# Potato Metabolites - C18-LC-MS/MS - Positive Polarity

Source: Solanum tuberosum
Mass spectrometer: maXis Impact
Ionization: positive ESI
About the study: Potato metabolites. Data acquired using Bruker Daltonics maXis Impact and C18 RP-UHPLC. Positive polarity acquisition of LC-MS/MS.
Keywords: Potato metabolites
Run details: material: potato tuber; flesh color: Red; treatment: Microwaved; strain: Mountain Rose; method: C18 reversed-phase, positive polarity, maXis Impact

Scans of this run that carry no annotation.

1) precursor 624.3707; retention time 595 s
# STRONG (over 50%)
622.0281
# MEDIUM (10 to 50%)
540.0046
# WEAK (up to 10%)
475.9919, 477.9870, 558.0152

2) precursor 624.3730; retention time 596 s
# STRONG (over 50%)
622.0282
# MEDIUM (10 to 50%)
540.0054
# WEAK (up to 10%)
475.9941, 477.9884, 558.0153

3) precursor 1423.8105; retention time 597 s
# STRONG (over 50%)
664.6220
# MEDIUM (10 to 50%)
162.0751, 261.0375, 437.0740, 598.1383, 599.1461, 665.6237, 666.6296, 760.1901, 1261.7615, 1423.8062
# WEAK (up to 10%)
127.0332, 163.0573, 338.1011, 600.1463, 667.6356, 1262.7572, 1263.7732

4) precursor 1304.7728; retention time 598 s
# STRONG (over 50%)
664.6218, 665.6265
# MEDIUM (10 to 50%)
168.0612, 186.0809, 204.0924, 298.2642, 365.1087, 641.1433, 666.6282, 669.0337
# WEAK (up to 10%)
144.0661, 157.0646, 163.0632, 381.3030, 648.2592, 664.7360, 678.6377, 1100.6873

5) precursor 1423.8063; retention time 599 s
# STRONG (over 50%)
664.6232
# MEDIUM (10 to 50%)
162.0777, 261.0370, 598.1396, 665.6243, 666.6313, 1261.7539, 1262.7467, 1423.8099
# WEAK (up to 10%)
127.0442, 306.1190, 324.1188, 324.1393, 599.1401, 620.1212, 667.6548, 760.1964, 942.3446

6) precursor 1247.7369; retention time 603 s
# STRONG (over 50%)
650.6089
# MEDIUM (10 to 50%)
162.0714, 163.0544, 163.0730, 261.0365, 598.1337, 651.6113, 652.6315, 664.6155, 712.4219, 944.2497, 1247.7467
# WEAK (up to 10%)
98.0611, 134.0511, 280.2538, 298.2719, 365.0994, 599.1254

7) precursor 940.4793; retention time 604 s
# STRONG (over 50%)
162.0770, 486.1858, 664.6229, 665.6248
# MEDIUM (10 to 50%)
100.0579, 144.0725, 163.0643, 163.0811, 204.0889, 261.0373, 280.2632, 298.2693, 324.1292, 598.1350, 666.6340, 760.1984, 761.1755, 922.2447

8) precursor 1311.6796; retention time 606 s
# STRONG (over 50%)
552.4985
# MEDIUM (10 to 50%)
261.0346, 324.1263, 437.0653, 553.5000, 554.5000, 598.1342, 1149.6117, 1311.6805
# WEAK (up to 10%)
162.0759, 162.1158, 298.2680, 338.1056, 437.1977, 599.1482, 662.1310, 761.1939, 1150.6447

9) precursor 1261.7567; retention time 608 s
# STRONG (over 50%)
664.6220
# MEDIUM (10 to 50%)
163.0829, 187.0828, 261.0368, 261.0463, 298.2798, 437.0898, 459.0711, 598.1389, 665.6298, 666.6263, 1089.0029, 1261.7517
# WEAK (up to 10%)
144.0638, 263.8435, 599.1510, 604.5938, 1247.3577

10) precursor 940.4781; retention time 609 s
# STRONG (over 50%)
664.6252, 665.6214
# MEDIUM (10 to 50%)
126.0587, 133.0414, 160.0692, 162.0761, 163.0774, 204.0885, 261.0392, 306.1190, 324.1303, 325.1316, 486.1814, 646.6006, 666.6260, 760.1855, 761.2017, 922.2504

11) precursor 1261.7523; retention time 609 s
# STRONG (over 50%)
664.6219, 665.6243
# MEDIUM (10 to 50%)
162.0755, 261.0367, 366.0983, 598.1478, 599.1353, 646.6127, 666.6275, 1054.8467
# WEAK (up to 10%)
163.1047, 263.0625, 298.2794, 365.1073, 450.1583, 459.0455, 669.3530, 772.3893

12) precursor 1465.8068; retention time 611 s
# STRONG (over 50%)
664.6216, 665.6248
# MEDIUM (10 to 50%)
163.0574, 168.0681, 175.0631, 204.0896, 475.2982, 650.6268, 654.1948, 664.4438, 666.6257, 667.6598, 668.9206, 846.8569, 1182.8691, 1254.6709, 1288.8618, 1296.4896

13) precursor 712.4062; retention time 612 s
# STRONG (over 50%)
162.0745, 261.0353, 664.6245
# MEDIUM (10 to 50%)
98.0629, 144.0630, 163.0805, 280.2595, 298.2747, 598.1360, 665.6255, 666.6314
# WEAK (up to 10%)
85.0297, 109.0383, 110.0367, 134.1087, 163.0626, 426.3940, 667.6418

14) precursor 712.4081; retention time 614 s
# STRONG (over 50%)
162.0746, 261.0364, 664.6228
# MEDIUM (10 to 50%)
86.0620, 96.0465, 98.9836, 109.1063, 111.0820, 127.0390, 144.0644, 163.0829, 262.2524, 263.2427, 298.2741, 598.1379, 646.6098, 665.6293, 666.6275

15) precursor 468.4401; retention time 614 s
# STRONG (over 50%)
311.2931, 368.3527
# MEDIUM (10 to 50%)
312.2971, 328.3158, 369.3550, 468.4427
# WEAK (up to 10%)
98.0986, 102.0941, 123.1139, 184.1705, 202.9608, 288.1458, 313.2964, 329.3221, 329.7604, 354.3296, 394.3646, 412.3803

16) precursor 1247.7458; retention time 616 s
# STRONG (over 50%)
650.6073, 651.6099
# MEDIUM (10 to 50%)
133.0539, 144.0655, 162.0755, 261.0364, 324.1483, 598.1362, 609.5659, 652.6153, 653.5005, 664.6215, 665.6218, 922.2531, 1247.7352
# WEAK (up to 10%)
534.5618, 599.1430, 668.5966

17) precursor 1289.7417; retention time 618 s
# STRONG (over 50%)
650.6117
# MEDIUM (10 to 50%)
163.0588, 186.0778, 204.0839, 206.2070, 274.2235, 325.1384, 365.1057, 651.6080, 652.6138, 653.6224
# WEAK (up to 10%)
138.0530, 162.0726, 632.5916, 668.6016, 896.3369, 973.9294, 1086.6776

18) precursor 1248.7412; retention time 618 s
# STRONG (over 50%)
650.6044
# MEDIUM (10 to 50%)
133.0997, 162.0759, 168.0629, 261.0338, 324.1368, 598.1390, 599.1281, 651.6007, 652.6235, 653.6287, 664.6336, 665.6274, 1078.6920, 1248.7363
# WEAK (up to 10%)
591.9002, 635.1547, 1118.3632

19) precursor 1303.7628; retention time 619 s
# STRONG (over 50%)
664.6226, 665.6221
# MEDIUM (10 to 50%)
168.0665, 204.0845, 261.0347, 298.2728, 324.1367, 666.6281
# WEAK (up to 10%)
138.0520, 144.0668, 186.0737, 203.9547, 260.1325, 265.0945, 459.0449, 590.3675, 665.5378, 1287.0413

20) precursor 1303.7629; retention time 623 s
# STRONG (over 50%)
664.6229, 665.6259
# MEDIUM (10 to 50%)
97.0321, 126.0513, 133.0500, 163.0633, 168.1015, 186.0741, 204.0859, 666.6329, 776.1227, 931.4745
# WEAK (up to 10%)
222.2274, 241.0689, 298.2718, 648.6236, 832.2689, 935.0827

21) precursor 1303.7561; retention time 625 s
# STRONG (over 50%)
664.6230
# MEDIUM (10 to 50%)
204.0840, 665.6221, 666.6341
# WEAK (up to 10%)
133.0515, 138.0585, 168.0653, 208.0211, 261.2239, 265.0912, 540.5404, 669.2285, 679.6384, 886.5410, 923.2698, 924.6661, 1100.6526, 1294.7277

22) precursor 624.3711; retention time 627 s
# STRONG (over 50%)
622.0283
# MEDIUM (10 to 50%)
540.0053
# WEAK (up to 10%)
477.9871, 558.0162

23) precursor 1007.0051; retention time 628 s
# STRONG (over 50%)
324.1288, 664.6216, 665.6235
# MEDIUM (10 to 50%)
97.0282, 123.1228, 133.0517, 134.0574, 145.0522, 162.0731, 298.2690, 325.1192, 486.1840, 618.2509, 666.6263, 760.1930, 922.2441, 923.2703, 985.3237

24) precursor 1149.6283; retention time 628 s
# STRONG (over 50%)
552.4971
# MEDIUM (10 to 50%)
162.0769, 261.0375, 553.4997, 554.4970, 598.1362, 1149.6344
# WEAK (up to 10%)
133.0538, 163.0820, 324.1272, 338.1124, 437.0653, 535.4869, 599.1406

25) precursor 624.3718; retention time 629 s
# STRONG (over 50%)
622.0279
# MEDIUM (10 to 50%)
540.0049
# WEAK (up to 10%)
393.9705, 477.9876, 558.0159

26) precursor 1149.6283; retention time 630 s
# STRONG (over 50%)
552.4970
# MEDIUM (10 to 50%)
162.0754, 261.0355, 553.4988, 598.1346, 1149.6296
# WEAK (up to 10%)
280.2619, 554.5032

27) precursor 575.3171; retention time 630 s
# STRONG (over 50%)
162.0762, 261.0366, 552.4985
# MEDIUM (10 to 50%)
84.0486, 86.0325, 86.1081, 96.0468, 98.9844, 127.0376, 144.0632, 145.0526, 247.2035, 262.2504, 263.2423, 280.2609, 298.2715, 534.4876, 553.5000

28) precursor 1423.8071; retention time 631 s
# STRONG (over 50%)
664.6223
# MEDIUM (10 to 50%)
162.0756, 261.0366, 324.1263, 598.1351, 665.6240, 666.6292, 760.1909, 1261.7631, 1262.7551, 1423.7906
# WEAK (up to 10%)
294.1303, 298.2662, 437.0690, 599.1350, 646.6038, 667.6330, 1263.7665

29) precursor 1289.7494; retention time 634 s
# STRONG (over 50%)
650.6070
# MEDIUM (10 to 50%)
126.0547, 138.0620, 177.0682, 186.0808, 204.0846, 280.2723, 598.1378, 625.9831, 651.6144, 652.6171, 664.6299
# WEAK (up to 10%)
127.0388, 170.9389, 649.3597, 671.9068, 913.6718, 1135.0759

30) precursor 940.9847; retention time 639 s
# STRONG (over 50%)
162.0758, 324.1306, 486.1768, 664.6235
# MEDIUM (10 to 50%)
91.0405, 133.0484, 163.0641, 204.0862, 261.0363, 281.2660, 298.2738, 325.1289, 598.1373, 618.2251, 665.6260, 760.1793, 922.2466, 923.2851
